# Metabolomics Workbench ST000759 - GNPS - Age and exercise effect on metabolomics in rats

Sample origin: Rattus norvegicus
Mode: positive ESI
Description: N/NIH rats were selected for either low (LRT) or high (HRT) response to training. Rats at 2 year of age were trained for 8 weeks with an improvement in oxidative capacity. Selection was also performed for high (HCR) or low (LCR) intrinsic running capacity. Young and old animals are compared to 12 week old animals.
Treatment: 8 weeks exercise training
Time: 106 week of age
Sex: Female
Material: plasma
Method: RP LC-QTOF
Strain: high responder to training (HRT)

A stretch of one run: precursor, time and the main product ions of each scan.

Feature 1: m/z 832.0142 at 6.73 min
184.0732: 29; 185.0755: 4; 810.5999: 66; 811.6047: 100; 812.6079: 49

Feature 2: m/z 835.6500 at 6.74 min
86.0981: 4; 125.0003: 9; 184.0732: 100; 184.9624: 3; 185.0756: 36; 525.3744: 3; 832.9396: 19

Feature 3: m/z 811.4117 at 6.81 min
86.0976: 3; 124.9997: 8; 184.0725: 100; 185.0750: 30; 809.0136: 10

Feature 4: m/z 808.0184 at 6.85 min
184.0725: 36; 185.0764: 4; 786.6024: 67; 787.6044: 100; 788.6083: 49

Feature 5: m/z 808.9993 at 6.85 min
146.9810: 10; 184.0722: 85; 603.5369: 14; 603.5504: 6; 625.5132: 100; 626.5298: 8; 749.5035: 97; 786.6092: 21; 787.5638: 7; 787.6059: 59; 788.6117: 69; 789.5880: 8; 789.6173: 30; 790.6104: 8

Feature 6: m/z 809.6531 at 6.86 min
184.0734: 100; 604.5400: 4; 625.5211: 6; 626.5219: 27; 649.5101: 4; 749.5117: 8; 750.5137: 31; 773.5160: 4; 786.6006: 33

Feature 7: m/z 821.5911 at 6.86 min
184.0737: 28; 526.3254: 4; 649.5202: 18; 773.4990: 10; 773.5293: 3; 786.5911: 6; 808.5756: 4; 810.5997: 100; 811.5949: 5; 812.6075: 6; 813.6089: 5

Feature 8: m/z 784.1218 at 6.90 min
125.0029: 3; 184.0728: 100; 185.0764: 8; 625.4915: 3; 759.5811: 6; 780.5453: 7; 781.5489: 3

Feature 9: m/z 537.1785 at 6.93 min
147.0663: 18; 148.0660: 9; 221.0842: 8; 222.0838: 7; 281.0524: 89; 282.0530: 100; 326.9687: 13; 327.9668: 17; 341.0180: 9; 342.0173: 15; 415.0358: 10; 416.0372: 45; 504.1092: 69; 520.1413: 51

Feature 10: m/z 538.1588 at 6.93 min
147.0673: 7; 221.0844: 3; 281.0525: 27; 282.0529: 14; 283.0497: 36; 326.9679: 5; 327.9687: 3; 328.9708: 5; 343.0163: 6; 416.0322: 4; 417.0329: 13; 505.1039: 21; 521.1348: 22; 538.1646: 100

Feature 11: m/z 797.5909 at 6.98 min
184.0737: 100; 625.5185: 9; 628.5370: 4; 656.5646: 3; 749.5105: 12; 779.6372: 3; 786.6012: 88

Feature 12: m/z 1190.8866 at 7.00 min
184.0733: 7; 259.1704: 6; 749.5168: 4; 786.6002: 54; 787.6049: 26; 808.5807: 69; 809.5860: 38; 810.5955: 4; 811.6120: 4; 832.5819: 3; 897.5846: 3; 1117.6970: 8; 1173.7561: 5; 1190.8850: 100

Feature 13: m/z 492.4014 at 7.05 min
102.1284: 100; 251.0477: 5; 307.1082: 7; 363.1731: 17; 419.2336: 14; 475.2953: 33; 492.4053: 61

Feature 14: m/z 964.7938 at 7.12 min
413.2659: 17; 574.5164: 100; 964.7952: 58

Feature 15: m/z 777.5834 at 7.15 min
184.0728: 3; 294.3154: 3; 307.3014: 4; 385.2740: 81; 386.2780: 100; 392.2924: 50; 393.2953: 40; 508.2824: 5; 509.2839: 7; 635.5396: 4; 636.5422: 47; 759.5472: 7

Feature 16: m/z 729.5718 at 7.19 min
184.0736: 16; 337.2737: 24; 338.2754: 22; 339.2910: 89; 340.2922: 100; 390.2811: 56; 391.2806: 54; 392.2940: 15; 393.2994: 11; 456.3377: 15; 462.3003: 6; 552.5062: 14; 566.5177: 16; 588.5456: 74

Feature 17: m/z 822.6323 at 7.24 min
184.0733: 13; 185.0763: 1; 580.5353: 2; 639.5306: 2; 721.5578: 2; 763.5240: 3; 763.6019: 3; 764.6059: 22; 822.6287: 100

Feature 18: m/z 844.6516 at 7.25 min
184.0725: 12; 682.6364: 5; 784.5815: 6; 786.5988: 100

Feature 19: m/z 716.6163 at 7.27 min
83.0870: 2; 100.1121: 20; 184.0720: 6; 319.1966: 4; 320.1975: 3; 339.2852: 9; 356.9774: 2; 414.2842: 2; 507.3594: 5; 575.4823: 3; 575.5134: 4; 575.5431: 7; 609.2516: 6; 716.6115: 100

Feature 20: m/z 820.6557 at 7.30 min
184.0731: 23; 762.6002: 100; 807.6403: 4

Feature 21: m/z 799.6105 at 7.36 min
184.0731: 83; 627.5361: 12; 751.5246: 15; 787.6121: 4; 788.6160: 100; 789.6212: 5

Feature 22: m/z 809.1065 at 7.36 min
184.0737: 53; 504.3461: 13; 605.5431: 13; 625.5168: 30; 628.6022: 14; 748.5609: 34; 749.4924: 15; 749.5157: 14; 749.5673: 13; 784.5828: 100; 785.6001: 33; 788.6150: 22; 789.6227: 27; 790.6193: 14

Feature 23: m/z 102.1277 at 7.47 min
58.0678: 3; 59.9030: 2; 60.0476: 47; 60.0843: 41; 74.1009: 2; 102.1294: 100

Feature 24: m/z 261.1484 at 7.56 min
88.1173: 11; 98.9747: 100; 99.9834: 23; 140.0016: 21; 141.0055: 89; 141.0435: 69; 159.0325: 33; 160.0320: 37; 180.9780: 23; 201.0957: 8; 220.1039: 77; 244.1173: 18

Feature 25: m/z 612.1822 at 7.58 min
281.0554: 3; 313.2733: 10; 314.2784: 14; 315.2768: 7; 337.2777: 8; 338.2780: 14; 339.2829: 8; 355.0694: 10; 356.0687: 8; 357.0683: 21; 417.0323: 4; 576.5044: 13; 577.5116: 38; 612.1844: 100

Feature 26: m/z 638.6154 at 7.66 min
283.2635: 4; 311.2947: 5; 337.2734: 15; 338.2775: 31; 339.2843: 36; 340.2936: 32; 341.2966: 23; 603.5256: 100; 621.5352: 29

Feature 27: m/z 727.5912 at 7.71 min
59.0641: 100; 482.3903: 39; 538.4794: 83; 624.9525: 67

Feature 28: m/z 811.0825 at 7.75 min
184.0739: 100; 264.2711: 11; 612.6202: 12; 626.5784: 13; 627.5455: 9; 627.5829: 50; 630.6168: 8; 750.5896: 7; 751.5814: 87; 786.5753: 6; 786.6093: 5; 792.6804: 20; 792.7006: 6; 808.5811: 10

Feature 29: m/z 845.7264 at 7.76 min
184.0731: 18; 758.5674: 4; 786.5627: 3; 787.5979: 11; 787.6692: 100

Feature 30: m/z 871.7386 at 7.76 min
184.0732: 15; 813.6849: 100; 871.7351: 19
